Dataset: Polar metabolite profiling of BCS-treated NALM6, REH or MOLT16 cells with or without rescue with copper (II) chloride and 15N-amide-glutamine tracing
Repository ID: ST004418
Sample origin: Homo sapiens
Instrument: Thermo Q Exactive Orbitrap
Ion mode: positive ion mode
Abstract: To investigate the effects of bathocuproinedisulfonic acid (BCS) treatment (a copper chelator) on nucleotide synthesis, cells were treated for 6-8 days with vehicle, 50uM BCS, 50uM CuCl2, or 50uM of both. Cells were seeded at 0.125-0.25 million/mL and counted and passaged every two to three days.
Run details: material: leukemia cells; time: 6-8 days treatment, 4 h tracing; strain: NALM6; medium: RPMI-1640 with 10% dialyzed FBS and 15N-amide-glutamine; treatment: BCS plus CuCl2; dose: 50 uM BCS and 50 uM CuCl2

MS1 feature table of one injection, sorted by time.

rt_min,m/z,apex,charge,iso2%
19.08,655.329,3.5e5,-,-
19.08,466.886,3.0e5,-,-
19.08,972.716,2.9e5,-,-
19.08,79.647,2.9e5,-,-
19.08,960.252,2.4e5,-,-
19.08,801.309,2.3e5,-,-
19.08,780.830,2.2e5,-,-
19.08,467.343,2.1e5,-,-
19.08,88.978,2.0e5,-,-
19.08,85.219,1.9e5,-,-
19.08,70.753,1.6e5,-,-
19.08,91.420,1.3e5,-,-
19.10,687.796,6.9e5,-,-
19.10,590.855,6.4e5,-,-
19.10,888.736,5.7e5,1,-
19.10,398.883,5.5e5,-,-
19.10,572.850,4.7e5,-,-
19.10,886.760,4.7e5,-,-
19.10,527.887,4.4e5,-,-
19.10,413.265,4.3e5,-,-
19.10,717.327,4.1e5,-,-
19.10,72.758,3.6e5,-,-
19.10,488.869,3.6e5,-,-
19.10,686.325,3.3e5,2,-
19.10,106.972,3.3e5,-,-
19.10,750.297,3.0e5,2,-
19.10,70.754,2.6e5,-,-
19.10,82.089,2.5e5,-,-
19.10,311.218,2.5e5,-,-
19.10,317.915,2.4e5,-,-
19.10,700.764,2.4e5,-,-
19.10,105.042,2.3e5,-,-
19.10,91.421,2.2e5,-,-
19.10,163.112,2.0e5,-,-
19.10,86.974,1.5e5,-,-
19.12,802.780,7.8e5,-,-
19.12,561.827,7.7e5,-,-
19.12,435.854,7.1e5,-,-
19.12,946.787,7.0e5,-,-
19.12,625.784,5.8e5,-,-
19.12,320.903,5.0e5,-,-
19.12,740.781,4.5e5,-,-
19.12,854.288,3.9e5,-,-
19.12,907.274,3.3e5,-,-
19.12,708.308,3.3e5,-,-
19.12,981.735,3.3e5,-,-
19.12,876.270,3.0e5,-,-
19.12,644.337,3.0e5,-,-
19.12,528.888,2.8e5,-,-
19.12,835.754,2.7e5,-,-
19.12,174.128,2.6e5,-,-
19.12,761.286,2.6e5,2,-
19.12,719.301,2.3e5,-,-
19.12,213.160,2.2e5,-,-
19.12,141.139,2.1e5,-,-
19.12,73.196,1.4e5,-,-
19.15,128.963,7.1e5,-,-
19.15,771.778,6.0e5,-,-
19.15,954.679,5.9e5,-,-
19.15,939.747,5.5e5,-,-
19.15,897.753,5.2e5,-,-
19.15,870.697,5.1e5,-,-
19.15,393.862,4.6e5,-,-
19.15,572.804,4.3e5,-,-
19.15,813.771,4.3e5,-,-
19.15,442.900,4.2e5,-,-
19.15,823.292,4.1e5,-,-
19.15,316.919,3.8e5,-,-
19.15,104.008,3.5e5,-,-
19.15,918.266,3.3e5,-,-
19.15,980.263,3.3e5,-,-
19.15,793.760,3.0e5,-,-
19.15,613.336,2.8e5,-,-
19.15,398.839,2.4e5,-,-
19.15,635.318,2.4e5,-,-
19.15,731.750,2.1e5,-,-
19.15,73.196,2.1e5,-,-
19.15,422.883,1.9e5,-,-
19.15,438.831,1.6e5,-,-
19.17,970.741,6.6e5,-,-
19.17,413.859,6.2e5,-,-
19.17,709.780,5.6e5,-,-
19.17,128.942,5.5e5,-,-
19.17,910.719,5.4e5,-,-
19.17,941.715,4.6e5,-,-
19.17,949.261,4.4e5,-,-
19.17,82.026,3.9e5,-,-
19.17,602.349,3.8e5,-,-
19.17,908.743,3.7e5,-,-
19.17,759.316,3.5e5,-,-
19.17,812.300,3.5e5,-,-
19.17,624.327,3.2e5,-,-
19.17,510.851,3.2e5,-,-
19.17,721.774,3.2e5,-,-
19.17,169.980,3.1e5,-,-
19.17,70.315,3.1e5,-,-
19.17,697.317,3.0e5,2,-
19.17,815.744,2.9e5,-,-
19.17,455.864,2.6e5,-,-
19.17,292.907,2.5e5,-,-
19.17,193.131,2.3e5,-,-
19.17,976.662,2.2e5,-,-
19.17,88.978,2.1e5,-,-
19.17,115.123,2.0e5,-,-
19.17,994.701,2.0e5,-,-
19.17,399.249,1.8e5,-,-
19.17,70.315,1.5e5,-,-
19.17,107.641,1.4e5,-,-
19.17,72.081,1.4e5,-,-
19.20,487.868,7.0e5,-,-
19.20,593.831,7.0e5,-,-
19.20,497.856,6.9e5,-,-
19.20,168.954,4.2e5,-,-
19.20,332.868,3.3e5,-,-
19.20,802.813,2.4e5,-,-
19.20,248.930,1.9e5,-,-
19.20,666.821,1.9e5,-,-
19.20,123.055,1.6e5,-,-
19.20,128.975,1.6e5,-,-
19.22,751.768,3.3e5,-,-
19.22,675.334,3.3e5,2,-
19.22,705.834,3.0e5,-,-
19.22,288.195,2.5e5,-,-
19.22,356.912,2.0e5,-,-
19.22,209.973,2.0e5,-,-
19.22,408.868,1.5e5,-,-
19.24,195.123,1.3e5,-,-
19.27,84.964,4.6e5,-,-
19.27,168.954,3.0e5,-,-
19.27,594.832,2.9e5,-,-
19.27,747.826,2.0e5,-,-
19.27,200.184,1.5e5,-,-
19.27,804.722,1.3e5,-,-
19.27,157.084,1.3e5,-,-
19.29,234.076,2.4e5,-,-
19.29,843.297,2.2e5,-,-
19.29,150.027,2.0e5,-,-
19.29,185.115,1.1e5,-,-
19.32,119.086,6.9e5,-,-
19.32,83.060,2.3e5,-,-
19.32,101.071,1.4e5,-,-
19.32,84.081,1.4e5,-,-
19.32,447.346,1.4e5,-,-
19.32,280.135,1.3e5,-,-
19.32,276.194,1.2e5,-,-
19.32,398.871,9.7e4,-,-
19.34,484.895,2.3e5,-,-
19.34,312.906,1.4e5,-,-
19.34,206.943,1.3e5,-,-
19.37,128.916,2.7e5,-,-
19.37,296.130,1.4e5,-,-
19.39,131.086,6.6e5,-,-
19.39,136.022,4.1e5,-,-
19.39,163.133,2.0e5,-,-
19.39,186.944,2.0e5,-,-
19.39,89.107,1.9e5,-,-
19.39,165.087,1.1e5,-,-
19.41,331.208,1.2e5,-,-
19.41,167.082,9.4e4,-,-
19.41,273.167,8.5e4,-,-
19.44,88.022,1.6e5,-,-
19.44,226.936,1.6e5,-,-
19.44,237.163,1.6e5,-,-
19.44,290.239,1.2e5,-,-
19.44,865.280,8.4e4,-,-
19.44,215.125,7.8e4,-,-
19.44,218.949,6.5e4,-,-
19.44,113.071,6.5e4,-,-
19.46,140.972,4.9e5,-,-
19.46,180.964,4.5e5,-,-
19.46,157.134,1.4e5,-,-
19.46,418.870,1.1e5,-,-
19.46,269.098,1.1e5,-,-
19.46,313.142,1.0e5,-,-
19.46,136.112,9.4e4,-,-
19.46,175.090,8.9e4,-,-
19.46,136.084,8.5e4,-,-
19.46,194.118,7.0e4,-,-
19.46,198.186,6.7e4,-,-
19.49,74.096,7.7e5,-,-
19.49,433.330,1.4e5,-,-
19.49,219.174,8.9e4,-,-
19.51,329.004,1.7e5,-,-
19.51,172.133,1.5e5,-,-
19.51,420.331,1.4e5,-,-
19.51,199.144,1.2e5,-,-
19.51,172.141,1.0e5,-,-
19.51,227.183,8.5e4,-,-
19.51,834.282,8.0e4,-,-
19.51,151.097,7.6e4,-,-
19.51,142.123,7.4e4,-,-
19.54,261.130,9.4e4,-,-
19.54,120.972,7.8e4,-,-
19.54,119.090,7.1e4,-,-
19.54,135.102,6.7e4,-,-
19.56,735.804,1.1e5,-,-
19.59,244.190,3.1e5,-,-
19.59,148.061,1.3e5,-,-
19.59,144.982,1.3e5,-,-
19.59,704.802,9.0e4,-,-
